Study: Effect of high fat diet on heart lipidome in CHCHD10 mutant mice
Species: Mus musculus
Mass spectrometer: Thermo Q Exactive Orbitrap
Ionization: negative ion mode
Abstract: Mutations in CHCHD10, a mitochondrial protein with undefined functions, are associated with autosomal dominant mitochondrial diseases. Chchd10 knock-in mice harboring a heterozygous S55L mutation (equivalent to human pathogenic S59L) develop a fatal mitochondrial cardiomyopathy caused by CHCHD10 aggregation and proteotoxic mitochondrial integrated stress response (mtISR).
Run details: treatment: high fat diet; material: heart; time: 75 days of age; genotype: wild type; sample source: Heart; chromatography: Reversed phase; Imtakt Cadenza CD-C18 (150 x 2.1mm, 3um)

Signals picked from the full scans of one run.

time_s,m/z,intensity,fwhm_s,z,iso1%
1379,1491.0172,1.1e5,11,-,-
1379,1552.0199,1.1e5,9,1,77
1379,1448.1530,1.0e5,14,-,-
1379,873.8644,8.6e4,12,-,-
1379,1412.9654,7.8e4,7,-,-
1379,1448.1135,6.7e4,13,-,-
1380,1433.9856,4.3e5,14,-,-
1380,1373.9492,8.3e4,9,1,102
1382,1224.8934,1.9e5,11,1,71
1383,1457.9829,6.5e5,18,1,87
1383,1198.8774,2.9e5,9,1,101
1383,363.2532,7.5e4,12,-,-
1383,1452.7541,6.3e4,12,2,96
1383,874.8669,5.2e4,11,-,-
1384,739.0035,1.7e5,7,-,-
1384,1566.9661,1.2e5,140,-,-
1384,1478.8171,1.1e5,11,-,-
1384,1478.8555,7.7e4,11,3,155
1384,299.2592,5.8e4,127,-,-
1384,369.5053,5.1e4,12,-,-
1385,725.9955,2.3e5,11,2,68
1385,1453.1492,1.5e5,12,-,-
1385,1479.1683,8.7e4,12,-,-
1385,380.2719,8.1e4,86,-,-
1385,739.5060,7.1e4,9,-,-
1386,794.6218,5.3e5,15,1,55
1386,1434.9906,3.2e5,18,-,-
1386,793.6146,9.9e4,6,-,-
1386,1041.8090,5.8e4,14,-,-
1387,1439.9993,2.6e5,13,1,69
1387,1242.9047,1.5e5,8,1,86
1387,722.6666,1.2e5,9,1,66
1389,297.2436,6.0e4,138,-,-
1390,1466.0051,5.8e5,8,1,85
1390,1530.0340,2.2e5,22,1,57
1390,1510.0126,1.0e5,15,1,101
1390,680.6555,7.1e4,7,-,-
1390,847.6606,6.7e4,9,-,-
1390,1413.9841,6.5e4,14,1,112
1390,959.9372,5.3e4,6,1,50
1391,1459.9980,6.1e5,19,1,83
1391,1100.8266,4.3e5,11,1,87
1391,1409.9853,3.7e5,11,1,73
1391,1492.0290,1.7e5,11,1,94
1391,843.8543,1.5e5,11,1,49
1391,796.6290,9.0e4,18,-,-
1391,848.6649,6.3e4,7,1,34
1391,497.1681,5.3e4,256,-,-
1392,379.2690,3.1e5,283,-,-
1392,1375.9643,8.5e4,11,1,69
1394,693.9980,6.7e5,315,-,-
1394,1413.0029,7.4e4,18,-,-
1394,1166.9927,6.2e4,6,-,-
1396,1076.8269,2.0e5,11,1,64
1396,236.1055,1.3e5,130,-,-
1396,768.7092,8.7e4,11,1,54
1396,915.9124,6.5e4,8,1,61
1397,724.6826,7.2e4,8,1,60
1397,832.6078,6.0e4,37,1,49
1398,1226.9100,4.0e5,10,1,88
1398,1512.0311,2.2e5,10,1,79
1398,766.5404,1.8e5,79,-,-
1398,775.5496,7.6e4,71,1,62
1398,377.2732,6.3e4,164,-,-
1399,1462.0134,3.8e5,20,1,62
1399,1489.0331,2.3e5,17,-,-
1399,1442.0129,1.6e5,13,1,70
1399,1469.0312,1.2e5,12,1,49
1399,1052.8273,1.1e5,13,1,66
1399,1415.9983,8.6e4,10,1,90
1399,1078.8358,5.3e4,14,-,-
1400,1465.9708,3.1e5,284,-,-
1400,635.8827,7.9e4,47,-,-
1400,1103.8422,6.6e4,19,-,-
1400,1532.0496,6.0e4,23,1,65
1402,602.8922,1.1e5,48,1,39
1402,881.4777,6.5e4,8,1,54
1403,1438.0148,3.8e5,20,1,75
1403,633.8860,9.0e4,47,-,-
1403,1495.0457,5.1e4,12,1,57
1404,790.5403,2.5e5,71,1,48
1404,634.8820,1.7e5,48,-,-
1404,1465.0371,1.3e5,12,-,-
1404,265.1481,1.3e5,68,-,-
1404,1490.0407,1.2e5,24,-,-
1404,878.5929,1.1e5,31,-,-
1404,854.5928,1.1e5,73,1,51
1404,767.5435,9.4e4,77,1,34
1404,830.5933,7.6e4,48,1,59
1404,804.5773,5.9e4,72,-,-
1404,636.8794,5.4e4,47,1,39
1405,1484.0486,1.3e5,17,-,-
1405,885.9021,9.3e4,11,1,73
1405,885.5512,7.3e4,40,1,56
1405,1441.0334,7.0e4,14,-,-
1406,746.5144,1.0e5,29,1,58
1406,772.5295,7.3e4,23,1,47
1406,298.1568,5.8e4,254,-,-
1408,1509.0632,1.4e5,14,1,47
1408,1128.8595,1.3e5,12,1,89
1408,632.8868,7.8e4,48,-,-
1408,879.5963,6.2e4,35,1,67
1408,1515.0527,6.1e4,18,1,62
1409,1418.0141,6.8e4,12,1,83
1411,1104.8587,7.7e4,11,1,59
1411,1491.0468,6.2e4,20,1,95
1412,1054.8434,7.3e4,13,1,65
1412,1466.0406,5.1e4,8,1,94
1414,796.7415,7.1e4,10,1,48
1414,752.7149,6.3e4,10,1,43
1415,231.9318,2.4e5,123,-,-
1415,862.6859,2.3e5,12,1,63
1417,848.7728,7.3e4,13,1,59
1417,1534.9519,5.4e4,38,-,-
1418,1459.0500,1.5e5,20,1,33
1418,874.7885,9.2e4,11,1,63
1418,927.9496,7.8e4,11,1,63
1418,909.5099,7.2e4,6,1,36
1418,1485.0680,5.6e4,11,-,-
1418,1080.8579,5.3e4,12,1,59
1420,339.2002,6.5e5,278,1,20
1428,297.1533,2.9e5,263,-,-
1429,424.1782,5.3e4,41,1,20
1432,969.9960,5.3e4,11,1,68
1434,876.8043,9.3e4,13,1,69
1434,1418.1053,9.1e4,12,1,121
1434,902.8202,8.4e4,10,1,67
1440,774.5453,1.4e5,66,-,-
1451,1486.1667,1.4e5,12,1,99
1451,904.8357,8.6e4,13,1,70
1451,930.8518,6.6e4,12,1,61
1453,735.0448,1.2e5,106,-,-
1453,723.4802,5.3e4,10,2,97
1455,1466.9738,1.1e5,268,-,-
1457,736.0456,6.6e4,91,-,-
1469,932.8674,6.7e4,11,1,63
1476,734.0488,6.0e4,91,-,-
1480,257.8196,7.5e4,119,-,-
1498,255.8226,7.1e4,109,-,-
1516,382.1313,5.2e4,160,-,-
1517,493.1127,5.2e4,139,-,-
1521,299.8666,5.0e4,171,-,-
1524,410.1626,1.5e5,160,1,20
1524,271.0553,1.2e5,203,-,-
1526,396.1468,1.5e5,159,-,-
1526,297.8695,5.1e4,159,-,-
1527,424.1785,1.1e5,160,1,23
1533,492.1101,2.0e5,145,-,-
1533,1190.0646,6.6e4,7,1,97
1535,496.1032,1.1e5,144,-,-
1545,494.1067,2.2e5,145,-,-
1551,495.1096,6.3e4,144,-,-
1555,1258.1275,1.6e5,9,1,88
1569,393.1726,8.5e4,163,1,25
1587,407.1880,6.6e4,162,-,-
1610,379.1568,8.6e4,165,-,-
1638,316.9099,5.0e4,13,-,-
1639,231.9321,2.0e5,14,-,-
1640,766.5415,5.5e5,9,-,-
1640,774.5465,4.3e5,6,1,52
1640,832.6097,2.5e5,10,-,-
1640,792.5559,2.3e5,9,-,-
1640,269.0439,5.8e4,195,-,-
1640,299.9197,5.7e4,17,-,-
1642,254.0651,1.0e5,209,-,-
1642,387.1154,5.6e4,16,-,-
1643,595.8611,6.6e4,6,-,-
1643,458.0282,6.5e4,9,-,-
1643,527.8727,6.4e4,5,-,-
1643,526.0156,6.3e4,10,-,-
1643,622.8795,5.9e4,5,-,-
1643,554.8918,5.9e4,7,-,-
1644,790.5413,6.1e5,7,1,51
1644,850.5629,3.7e5,7,1,53
1644,762.5099,3.5e5,5,1,50
1644,854.5940,3.0e5,7,1,50
1644,826.5629,3.0e5,5,1,45
1644,746.5154,2.9e5,9,-,-
1644,605.8907,2.8e5,9,-,-
1644,767.5448,2.7e5,7,-,-
1644,537.9023,2.6e5,9,1,7
1644,788.5248,2.6e5,6,-,-
1644,878.5942,2.3e5,10,1,60
1644,673.8779,2.3e5,7,-,-
1644,249.9786,2.2e5,9,-,-
1644,830.5942,2.1e5,10,-,-
1644,741.8654,2.0e5,7,-,-
1644,852.5768,1.9e5,6,-,-
1644,469.9140,1.8e5,11,-,-
1644,834.5304,1.8e5,5,1,48
1644,809.8521,1.5e5,7,-,-
1644,333.9388,1.4e5,12,-,-
1644,804.5783,1.4e5,10,-,-
1644,401.9261,1.4e5,12,-,-
1644,374.2456,1.4e5,9,-,-
1644,646.8582,1.3e5,9,-,-
1644,782.8336,9.3e4,11,-,-
1644,858.5289,8.3e4,6,-,-
1644,367.9072,8.1e4,19,-,-
1644,435.8947,7.7e4,11,-,-
